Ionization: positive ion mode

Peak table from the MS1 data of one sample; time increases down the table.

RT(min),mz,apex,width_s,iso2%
4.21,357.137,5.2e3,3,-
4.21,487.153,3.5e3,2,-
4.22,261.110,7.1e3,2,-
4.23,231.907,6.2e3,6,-
4.24,273.955,3.6e3,9,-
4.25,177.954,5.1e3,19,-
4.25,307.180,3.7e3,2,-
4.26,760.578,5.6e3,3,-
4.26,314.136,3.2e3,2,-
4.27,290.074,1.1e4,4,-
4.27,356.073,3.4e3,2,-
4.27,439.164,6.0e3,2,-
4.27,470.135,4.2e3,2,-
4.28,472.133,3.8e3,2,-
4.29,202.216,1.2e4,2,-
4.29,398.342,5.8e3,2,-
4.30,272.936,8.5e3,21,-
4.31,353.226,3.5e3,3,-
4.31,786.599,3.3e3,14,-
4.32,279.096,8.2e3,3,-
4.32,231.904,6.4e3,3,-
4.32,219.899,3.8e3,71,-
4.33,272.933,7.9e3,3,-
4.35,199.182,1.0e4,2,-
4.36,273.955,3.7e3,4,-
4.38,232.203,3.4e3,2,-
4.39,244.225,4.2e3,1,-
4.40,226.215,4.1e3,2,-
4.40,245.135,4.0e3,3,-
4.40,163.075,3.6e3,3,-
4.41,216.098,5.6e3,3,-
4.42,272.936,8.9e3,3,-
4.43,210.185,4.9e3,2,-
4.43,231.907,6.3e3,6,-
4.43,256.954,3.7e3,20,-
4.47,231.907,6.1e3,1,-
4.47,329.156,3.3e3,3,-
4.48,282.903,3.9e3,9,-
4.48,603.531,3.4e3,13,-
4.50,255.010,3.7e3,65,-
4.51,176.554,4.3e3,33,-
4.51,318.877,1.3e4,2,-
4.51,273.955,8.0e3,10,-
4.51,280.095,6.5e3,2,-
4.52,272.933,9.4e3,22,-
4.52,627.532,3.7e3,37,-
4.53,129.979,4.1e3,150,-
4.53,353.143,3.9e3,2,-
4.54,786.598,3.4e3,6,-
4.54,181.122,4.6e3,3,-
4.55,231.904,6.2e3,2,-
4.55,255.942,1.3e4,2,-
4.55,177.954,4.7e3,12,-
4.56,257.979,4.1e3,7,-
4.56,557.219,7.7e3,2,-
4.56,558.231,4.1e3,2,-
4.57,552.263,3.4e3,2,-
4.60,287.173,8.2e3,3,-
4.60,219.899,3.6e3,11,-
4.62,367.137,7.3e3,3,-
4.63,219.896,3.4e3,8,-
4.64,257.975,3.7e3,2,-
4.64,273.951,3.6e3,3,-
4.65,250.177,8.6e3,7,-
4.66,239.966,8.4e3,56,-
4.66,82.014,6.8e3,262,-
4.66,219.899,3.6e3,10,-
4.66,273.955,3.5e3,5,-
4.67,279.092,1.1e4,61,-
4.67,301.075,5.1e3,92,-
4.68,126.990,5.0e3,27,-
4.68,362.192,3.3e3,3,-
4.68,231.907,6.5e3,10,-
4.69,257.979,3.5e3,4,-
4.69,208.943,6.7e3,162,-
4.70,271.188,1.1e4,3,-
4.71,215.093,5.2e3,108,-
4.72,247.176,4.9e3,2,-
4.72,257.975,3.3e3,2,-
4.72,223.063,4.2e3,3,-
4.74,292.153,1.9e4,3,-
4.76,156.041,9.5e3,151,-
4.76,236.999,5.2e3,62,-
4.76,167.549,4.6e3,88,-
4.76,255.010,3.5e3,13,-
4.78,359.290,4.8e3,2,-
4.78,206.189,3.7e3,2,-
4.79,260.166,1.5e4,3,-
4.81,90.526,5.1e3,2,-
4.81,219.896,3.4e3,5,-
4.81,273.955,3.3e3,6,-
4.82,176.554,4.4e3,103,-
4.83,353.158,4.4e3,2,-
4.84,282.907,3.8e3,1,-
4.86,309.129,9.0e3,2,-
4.86,365.275,5.0e3,2,-
4.86,240.232,3.5e3,2,-
4.87,126.990,5.2e3,34,-
4.87,255.157,4.5e3,3,-
4.89,158.961,1.1e4,165,-
4.89,256.263,3.8e3,2,-
4.89,350.140,3.7e3,3,-
4.90,231.907,6.4e3,13,-
4.93,229.139,3.6e3,34,-
4.93,318.298,3.5e3,3,-
4.95,219.899,3.6e3,8,-
4.95,603.534,3.6e3,24,-
4.96,344.219,6.7e3,3,-
4.96,605.550,5.1e3,27,-
4.98,245.077,5.6e3,3,-
4.98,299.195,3.4e3,2,-
4.98,288.291,1.4e4,3,-
4.98,385.306,5.8e3,2,-
5.01,316.055,1.4e4,2,-
5.01,101.950,1.1e4,2,-
5.01,318.876,9.7e3,2,-
5.01,280.096,7.5e3,2,-
5.01,231.907,7.5e3,9,-
5.01,212.070,6.1e3,2,-
5.01,100.112,4.8e3,1,-
5.01,192.940,4.8e3,3,-
5.01,77.038,3.4e3,1,-
5.02,167.013,2.0e4,260,-
5.02,272.933,9.3e3,43,-
5.02,126.102,3.6e3,106,-
5.02,255.945,1.6e4,101,-
5.02,272.257,1.4e4,3,-
5.03,254.246,9.2e3,3,-
5.03,260.235,4.7e3,1,-
5.05,184.003,1.4e4,193,-
5.06,218.151,5.7e3,53,-
5.07,229.139,3.8e3,7,-
5.07,273.951,3.6e3,6,-
5.07,219.899,3.4e3,3,-
5.07,237.002,4.6e3,3,-
5.09,443.234,3.8e3,3,-
5.10,244.261,5.9e3,3,-
5.10,282.903,4.4e3,40,-
5.10,274.182,3.9e3,2,-
5.10,244.264,5.5e3,2,-
5.11,537.204,1.7e4,2,-
5.11,535.205,1.5e4,2,-
5.11,318.107,1.1e4,3,46
5.11,219.896,3.8e3,9,-
5.11,167.551,3.8e3,3,-
5.11,255.010,3.3e3,48,-
5.13,257.975,3.7e3,3,-
5.16,214.251,1.2e4,3,-
5.16,350.988,6.4e3,4,-
5.16,251.000,3.3e3,4,-
5.16,348.988,6.5e3,4,-
5.16,327.007,4.1e3,4,-
5.16,329.002,3.5e3,3,-
5.17,350.984,6.7e3,3,-
5.17,274.182,5.6e3,2,-
5.18,154.004,3.5e3,108,-
5.18,219.899,3.4e3,5,-
5.18,112.978,1.6e4,230,-
5.18,388.303,4.0e3,4,-
5.19,419.238,6.8e3,2,-
5.19,273.951,3.5e3,8,-
5.19,256.299,6.5e3,3,-
5.19,627.528,3.9e3,4,-
5.20,288.291,6.7e3,2,-
5.20,289.104,4.2e3,3,-
5.21,228.267,6.1e3,3,-
5.22,256.954,4.2e3,66,-
5.23,344.278,1.9e4,2,-
5.23,168.024,4.1e3,203,-
5.23,219.896,3.3e3,4,-
5.25,257.975,3.3e3,5,-
5.26,236.999,5.0e3,39,-
5.27,219.899,3.3e3,7,-
5.27,231.907,6.3e3,7,-
5.27,260.238,3.3e3,2,-
5.28,839.261,7.8e3,3,-
5.28,839.462,9.0e3,3,-
5.28,839.663,7.6e3,3,-
5.28,847.052,6.0e3,2,-
5.28,839.866,5.6e3,3,-
5.28,847.250,5.3e3,3,-
5.28,846.849,4.6e3,3,-
5.28,839.059,3.9e3,3,-
5.28,840.064,3.3e3,3,-
5.29,847.453,3.6e3,3,-
5.31,147.037,3.6e3,2,-
5.32,298.274,6.9e3,2,-
5.32,320.256,3.6e3,2,-
5.34,324.235,2.2e4,2,-
5.34,209.190,3.5e3,5,-
5.34,218.151,5.4e3,47,-
5.35,168.028,4.9e3,2,-
5.36,134.117,5.5e3,262,-
5.39,215.092,5.6e3,138,-
5.39,370.355,3.7e3,20,-
5.40,126.989,5.0e3,4,-
5.40,257.975,3.6e3,7,-
5.41,219.896,3.5e3,10,-
5.41,437.192,2.7e4,3,-
5.41,239.966,9.2e3,91,-
